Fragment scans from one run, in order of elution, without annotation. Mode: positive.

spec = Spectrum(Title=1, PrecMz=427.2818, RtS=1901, mz=[111.0604, 128.9693, 141.0640, 269.1483, 287.1139, 367.0026, 381.4343, 409.3291, 410.3723], int=[45, 133, 25, 1000, 243, 36, 23, 102, 42])

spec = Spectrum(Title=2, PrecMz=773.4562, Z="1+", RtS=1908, mz=[183.9523, 185.0098, 308.0753, 325.1376, 333.3871, 451.1109, 492.7526, 507.5059, 588.6505, 626.4933, 632.4498, 633.3876, 639.4678, 675.6598, 686.1167, 687.3790, 688.2235, 688.9264, 713.1039, 713.8988, 714.5845, 715.3237, 729.8007, 735.4407, 755.2106, 755.8846, 758.8584, 760.2642], int=[1000, 104, 81, 85, 98, 82, 88, 85, 97, 83, 71, 81, 125, 268, 146, 101, 294, 118, 199, 75, 258, 78, 128, 96, 759, 358, 125, 120])

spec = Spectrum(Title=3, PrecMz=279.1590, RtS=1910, mz=[121.1034, 135.0111, 149.1061, 151.0532, 161.9951, 163.0264, 165.1386, 167.1895, 175.0911, 189.0295, 205.1075, 217.1809, 219.0720, 221.1526, 222.1832, 225.2799, 235.1972, 237.0559, 243.1884, 247.0756, 251.0281, 261.1415, 262.1729], int=[67, 41, 149, 37, 21, 29, 98, 239, 43, 34, 1000, 26, 79, 162, 73, 24, 57, 61, 133, 33, 22, 654, 89])

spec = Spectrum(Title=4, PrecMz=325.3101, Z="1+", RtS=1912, mz=[69.0375, 83.1101, 123.0654, 137.0487, 151.1166, 153.1258, 179.1621, 191.1910, 195.0184, 199.1655, 205.1514, 212.7904, 227.2558, 233.1574, 235.2919, 237.1269, 253.3121, 257.2327, 261.0215, 265.0175, 266.0702, 267.2272, 279.1277, 280.1135, 282.2413, 283.1861, 307.1734, 308.1662], int=[134, 52, 34, 88, 127, 62, 31, 42, 59, 30, 39, 58, 55, 55, 173, 49, 87, 348, 37, 213, 31, 80, 83, 30, 37, 149, 1000, 79])

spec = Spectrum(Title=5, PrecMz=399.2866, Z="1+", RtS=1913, mz=[128.9400, 199.0714, 255.0960, 273.1458, 299.0983, 339.3329, 353.3365, 381.2577, 382.2475], int=[36, 114, 221, 49, 1000, 49, 25, 193, 28])

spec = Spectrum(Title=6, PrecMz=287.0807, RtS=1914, mz=[177.0239, 223.1098, 227.2368, 229.0788, 243.2636, 244.0694, 245.2273, 259.2239, 269.1491, 270.1189], int=[1000, 22, 60, 21, 27, 24, 22, 43, 274, 42])

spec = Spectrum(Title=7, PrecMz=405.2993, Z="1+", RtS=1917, mz=[85.0515, 99.0921, 113.1086, 127.0956, 141.0840, 148.9495, 155.1346, 233.0884, 247.0099, 261.0775, 265.0890, 275.1387, 279.2007, 288.2694, 289.0639, 293.0676, 303.1801, 307.1033, 325.8895, 345.0814, 347.1508, 360.8311, 366.7792, 369.1950, 377.3423, 387.3268, 388.3255], int=[179, 352, 302, 426, 569, 302, 39, 53, 1000, 564, 273, 573, 209, 68, 658, 150, 47, 232, 28, 84, 47, 40, 22, 58, 33, 316, 40])

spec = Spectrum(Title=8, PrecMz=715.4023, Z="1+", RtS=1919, mz=[603.3004, 659.3406, 660.2284], int=[108, 1000, 35])

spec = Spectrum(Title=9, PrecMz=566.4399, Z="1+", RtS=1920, mz=[366.4229, 369.3740, 371.0839, 372.0545, 385.1794, 394.4676, 447.4679, 460.1553, 468.3911, 475.4403, 480.9216, 482.0598, 490.5106, 504.4325, 506.2175, 508.5185, 522.9145, 524.1620, 525.2710, 530.2900, 531.2077, 536.2681, 539.4330, 548.4094, 549.3603, 550.1320, 555.7107, 557.6691], int=[33, 1000, 41, 36, 29, 30, 40, 32, 28, 29, 94, 57, 37, 32, 108, 48, 89, 32, 32, 70, 44, 28, 27, 404, 440, 48, 30, 86])

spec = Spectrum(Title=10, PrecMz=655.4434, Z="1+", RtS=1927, mz=[283.0647, 357.1204, 418.2374, 421.2226, 461.2263, 483.4605, 535.4581, 536.8043, 543.3251, 551.4075, 556.2979, 569.8989, 573.2885, 577.8452, 582.9428, 594.6592, 596.2628, 596.8710, 597.7006, 599.2615, 602.5247, 611.3058, 612.0977, 619.3311, 623.3923, 633.1930, 637.3011, 638.4149], int=[108, 76, 83, 82, 116, 92, 219, 103, 90, 107, 128, 239, 75, 73, 90, 368, 106, 218, 106, 1000, 72, 346, 83, 188, 82, 142, 610, 465])

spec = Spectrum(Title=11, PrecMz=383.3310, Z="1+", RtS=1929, mz=[163.1557, 173.1613, 175.1799, 183.1914, 185.0972, 189.1738, 203.1919, 217.2036, 219.2034, 229.1775, 239.1869, 243.2183, 247.2495, 253.1914, 257.2003, 259.2895, 271.2270, 287.3254, 301.2724, 309.2626, 313.3235, 323.2076, 324.1812, 325.3462, 327.0905, 337.3652, 355.3630, 365.3052], int=[36, 41, 117, 34, 32, 87, 37, 35, 31, 56, 36, 41, 80, 41, 54, 56, 85, 39, 40, 41, 52, 81, 32, 126, 31, 33, 95, 1000])

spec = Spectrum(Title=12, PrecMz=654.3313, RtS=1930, mz=[283.2586, 297.1929, 320.2849, 369.2672, 381.1614, 384.2500, 391.0856, 392.1466, 447.0911, 448.1389, 472.4833, 483.7639, 541.3409, 569.1143, 574.3543, 576.3933, 592.7584, 594.2056, 595.7029, 596.4254, 598.2087, 609.6315, 618.1647, 624.5741, 636.2924, 637.3863, 640.5920, 645.0307], int=[77, 60, 53, 45, 46, 53, 279, 347, 973, 1000, 45, 45, 45, 97, 108, 44, 66, 96, 115, 63, 117, 49, 45, 133, 252, 426, 49, 121])

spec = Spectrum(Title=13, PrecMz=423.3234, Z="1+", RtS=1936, mz=[149.1336, 165.1664, 182.9972, 223.1303, 249.3052, 251.2258, 260.9937, 264.9940, 275.2330, 279.1709, 283.3055, 297.1960, 311.1875, 321.0764, 323.3417, 339.0237, 347.2758, 350.0484, 363.2364, 364.2717, 367.1479, 377.4657, 379.2490, 382.2083, 387.2291, 405.3421, 406.4429, 414.9270], int=[53, 42, 33, 48, 33, 45, 38, 35, 45, 39, 46, 51, 73, 55, 38, 67, 74, 33, 306, 49, 50, 105, 52, 67, 162, 1000, 272, 367])

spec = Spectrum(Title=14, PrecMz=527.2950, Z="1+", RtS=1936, mz=[91.0210, 93.0364, 105.0368, 109.0315, 123.0471, 131.0517, 133.0311, 140.9764, 143.0521, 145.0677, 157.1038, 159.0203, 161.0627, 175.0784, 175.1143, 177.0130, 207.0240, 211.0521, 225.0702, 259.0912, 283.0872, 289.1017, 321.1277, 335.1205, 339.1519, 353.1321, 391.1886, 395.2161], int=[154, 78, 387, 264, 891, 172, 72, 68, 506, 347, 122, 145, 1000, 255, 542, 137, 107, 80, 66, 462, 62, 532, 144, 134, 343, 78, 65, 729])

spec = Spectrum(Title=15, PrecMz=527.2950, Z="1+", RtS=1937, mz=[175.0606, 177.0813, 259.1804, 289.0528, 321.0883, 328.1934, 357.2814, 366.2509, 395.2008, 413.2781, 439.2549, 441.9322, 442.9115, 453.2992, 467.2776, 469.0638, 495.2513, 509.2326, 510.4005, 518.6765], int=[38, 21, 42, 1000, 969, 33, 96, 20, 499, 103, 71, 66, 23, 32, 93, 51, 233, 242, 152, 134])

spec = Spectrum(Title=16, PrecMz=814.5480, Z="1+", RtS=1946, mz=[184.0295, 207.8893, 414.3080, 420.1958, 421.1964, 460.0600, 496.2232, 504.4140, 520.8273, 522.3676, 556.6786, 558.4440, 585.4518, 607.4073, 629.5830, 656.3179, 665.6157, 677.3636, 716.5278, 726.7140, 727.5686, 755.5554, 756.4115, 776.2831, 778.6385, 796.5996, 797.4602, 805.8988], int=[490, 159, 93, 141, 194, 173, 122, 97, 115, 158, 106, 226, 126, 107, 272, 111, 127, 202, 272, 113, 293, 1000, 220, 90, 260, 625, 572, 300])

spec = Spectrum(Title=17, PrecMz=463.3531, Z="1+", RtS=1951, mz=[136.9024, 184.0732, 224.9779, 239.1331, 280.9854, 393.7908, 404.0839, 449.1580], int=[689, 1000, 984, 727, 650, 815, 662, 763])

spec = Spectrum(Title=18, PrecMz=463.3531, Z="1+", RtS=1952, mz=[135.0919, 141.1777, 173.1739, 259.3014, 291.1934, 299.3415, 305.2647, 319.2516, 333.2204, 349.0230, 364.7576, 375.2418, 378.0336, 379.0316, 387.2402, 389.2405, 400.2733, 403.0970, 405.1366, 406.4397, 419.1170, 421.3154, 427.2153, 431.3478, 434.2493, 435.4529, 445.3510, 446.2750], int=[61, 110, 60, 80, 60, 71, 116, 171, 76, 113, 84, 67, 119, 99, 114, 140, 82, 433, 266, 120, 130, 75, 117, 64, 61, 228, 1000, 953])

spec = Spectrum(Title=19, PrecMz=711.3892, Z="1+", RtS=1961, mz=[334.2703, 440.3704, 483.2641, 497.2623, 564.5577, 577.2723, 590.6400, 591.5138, 609.1896, 613.6388, 626.1514, 635.9457, 637.1212, 650.6366, 651.2566, 652.6069, 653.4390, 667.1550, 676.1622, 679.2356, 681.6797, 685.0967, 689.0433, 692.2682, 693.3975, 694.4542, 702.3438, 703.5278], int=[90, 128, 187, 100, 86, 171, 100, 328, 91, 257, 284, 85, 166, 147, 166, 156, 1000, 265, 185, 95, 97, 158, 107, 246, 684, 395, 132, 141])

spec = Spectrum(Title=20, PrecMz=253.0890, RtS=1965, mz=[59.0506, 109.1283, 111.1172, 119.1034, 121.1327, 123.0354, 133.0481, 142.9319, 147.0740, 151.0743, 155.1459, 161.1665, 169.0125, 175.0465, 176.9759, 181.1322, 183.0862, 192.9636, 194.1127, 194.9918, 197.1904, 207.2047, 209.1830, 210.1145, 211.0293, 217.1876, 235.1414, 236.0535], int=[198, 54, 33, 22, 29, 32, 24, 23, 41, 91, 25, 31, 91, 184, 115, 30, 33, 527, 25, 718, 29, 119, 61, 39, 704, 182, 1000, 34])

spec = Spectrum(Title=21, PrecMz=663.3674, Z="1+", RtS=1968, mz=[136.9485, 156.0546, 183.0614, 207.0596, 282.8602, 305.8141, 406.6929, 423.8030, 435.9779, 439.1988, 477.7138, 487.4759, 495.2634, 516.3978, 527.3021, 551.3296, 605.3135, 607.3929, 608.8061, 652.2064], int=[61, 50, 54, 49, 60, 51, 60, 60, 51, 82, 52, 64, 549, 64, 138, 275, 1000, 75, 69, 58])

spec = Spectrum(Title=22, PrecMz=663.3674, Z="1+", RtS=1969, mz=[183.9792, 339.2313, 343.6959, 406.2408, 490.3370, 501.4215, 505.9843, 527.3129, 543.5107, 545.0396, 548.7167, 551.4363, 565.2467, 578.0172, 578.8169, 589.2635, 603.3205, 605.3239, 606.4634, 607.5211, 619.2914, 621.3943, 627.4310, 630.7083, 633.0938, 636.0465, 644.7280, 645.4201], int=[31, 23, 31, 37, 47, 38, 22, 138, 40, 21, 23, 109, 42, 62, 36, 36, 89, 1000, 28, 864, 28, 40, 38, 35, 57, 23, 92, 183])

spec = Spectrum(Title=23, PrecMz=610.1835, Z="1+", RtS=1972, mz=[115.8716, 149.0449, 149.9701, 158.1259, 161.2027, 167.0552, 184.0731, 221.0842, 225.0405, 239.0946, 262.0629, 266.9988, 268.9779, 281.0511, 283.2642, 283.8825, 285.0094, 299.0614, 344.9758, 346.2197, 355.0700, 359.0276, 400.9840, 415.0377, 418.9943, 480.5562, 522.4807], int=[22, 508, 23, 21, 22, 90, 73, 594, 55, 244, 25, 154, 56, 336, 56, 24, 1000, 424, 139, 22, 907, 29, 234, 50, 131, 29, 24])

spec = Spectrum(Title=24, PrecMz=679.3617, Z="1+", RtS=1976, mz=[184.0533, 333.7525, 342.2396, 345.1977, 441.3216, 489.3239, 491.2554, 507.4503, 559.3635, 579.0244, 581.6296, 594.0349, 595.0699, 617.3636, 618.4380, 619.2817, 621.2904, 622.2003, 623.5261, 634.3430, 635.5733, 637.2073, 644.3932, 648.5955, 660.8416, 661.5316, 662.4680, 670.4030], int=[130, 65, 55, 48, 63, 62, 66, 86, 51, 62, 48, 70, 55, 45, 73, 126, 462, 56, 58, 51, 68, 51, 74, 135, 338, 686, 1000, 131])

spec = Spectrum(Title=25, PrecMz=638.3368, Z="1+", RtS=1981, mz=[253.0925, 297.2423, 311.2215, 371.3635, 382.2589, 401.3005, 413.2166, 415.1315, 439.4545, 539.4808, 543.4603, 554.0758, 555.2696, 557.2837, 559.8088, 561.2872, 579.3026, 581.3329, 582.2800, 583.3020, 595.1500, 597.3302, 607.5482, 618.3047, 620.8455, 622.1987, 623.1595, 630.3455], int=[47, 24, 120, 23, 25, 53, 28, 98, 29, 31, 49, 93, 44, 62, 29, 25, 104, 44, 169, 1000, 24, 36, 46, 80, 90, 475, 27, 56])

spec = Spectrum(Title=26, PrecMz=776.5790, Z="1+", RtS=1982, mz=[184.0412, 185.0081, 496.3770, 510.5385, 542.4865, 549.1417, 570.5654, 588.7120, 591.5227, 617.6908, 635.6910, 636.4680, 637.2275, 638.9686, 652.5380, 658.8430, 676.3875, 678.5422, 684.1240, 716.4596, 717.8126, 733.9795, 747.7921, 749.2407, 753.6525, 757.8405, 758.6132, 759.5297], int=[1000, 185, 75, 50, 96, 54, 59, 106, 471, 131, 138, 222, 46, 58, 174, 98, 64, 104, 66, 103, 134, 54, 55, 82, 181, 46, 599, 163])

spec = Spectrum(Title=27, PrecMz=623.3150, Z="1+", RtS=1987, mz=[215.0775, 216.1267, 241.1996, 242.2076, 243.1489, 271.1945, 272.1780, 273.1641, 279.1433, 280.1106, 335.1268, 336.1576, 337.1609, 378.1060, 379.0805, 433.1830, 434.1661, 435.1599, 454.1481, 455.1188, 509.1931, 510.2187, 511.2161, 565.3762, 566.2878, 567.2730, 623.3150], int=[10, 10, 16, 20, 15, 25, 32, 20, 13, 12, 24, 42, 34, 11, 11, 24, 74, 85, 13, 12, 8, 63, 129, 9, 106, 404, 1000])

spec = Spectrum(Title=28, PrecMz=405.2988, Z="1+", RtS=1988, mz=[109.0822, 149.0013, 207.2164, 247.0421, 257.2890, 263.1063, 285.2091, 293.3502, 299.0164, 319.7164, 343.0535, 345.3715, 358.7710, 361.2217, 362.0878, 387.2921, 390.2566, 395.8446], int=[108, 199, 719, 139, 593, 237, 414, 493, 380, 374, 505, 213, 266, 1000, 410, 723, 213, 268])

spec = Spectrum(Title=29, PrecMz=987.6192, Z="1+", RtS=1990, mz=[367.2531, 427.7843, 472.6836, 479.5818, 491.3349, 643.3070, 644.2308, 682.0287, 701.0852, 716.1754, 724.9877, 787.6858, 789.6078, 858.0486, 866.5254, 901.9181, 913.6689, 937.2990, 942.9535, 957.2634, 958.8108, 960.3790, 968.7825], int=[64, 39, 22, 21, 32, 1000, 22, 22, 32, 26, 36, 56, 38, 41, 41, 54, 46, 47, 39, 56, 22, 27, 37])

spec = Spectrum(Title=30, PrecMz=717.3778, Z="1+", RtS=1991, mz=[161.1893, 317.7875, 366.0945, 435.0491, 440.2310, 460.3473, 461.4804, 467.4458, 476.4671, 482.2609, 490.4511, 493.2291, 495.3905, 516.3033, 517.2584, 544.3025, 616.0969, 644.0859, 657.7212, 659.3229, 673.7678, 698.7539, 699.7385, 701.3523, 703.2893, 709.8676, 711.6726, 714.1698], int=[362, 189, 469, 202, 383, 682, 275, 585, 394, 299, 225, 282, 376, 350, 472, 252, 405, 635, 690, 1000, 675, 620, 649, 249, 175, 537, 249, 263])

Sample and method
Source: Homo sapiens
MS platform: LTQ Orbitrap Velos
Method: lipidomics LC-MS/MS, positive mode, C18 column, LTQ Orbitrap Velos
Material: cultured lung cells, lipid extract
Extract: MPLEx chloroform/methanol, organic phase (lipids)
Strain: Calu-3
Treatment: pandemic H1N1 influenza virus (Cal04)
Time: 36 h
Title: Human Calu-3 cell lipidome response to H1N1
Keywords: omics, lipidomics, H7N9
MassIVE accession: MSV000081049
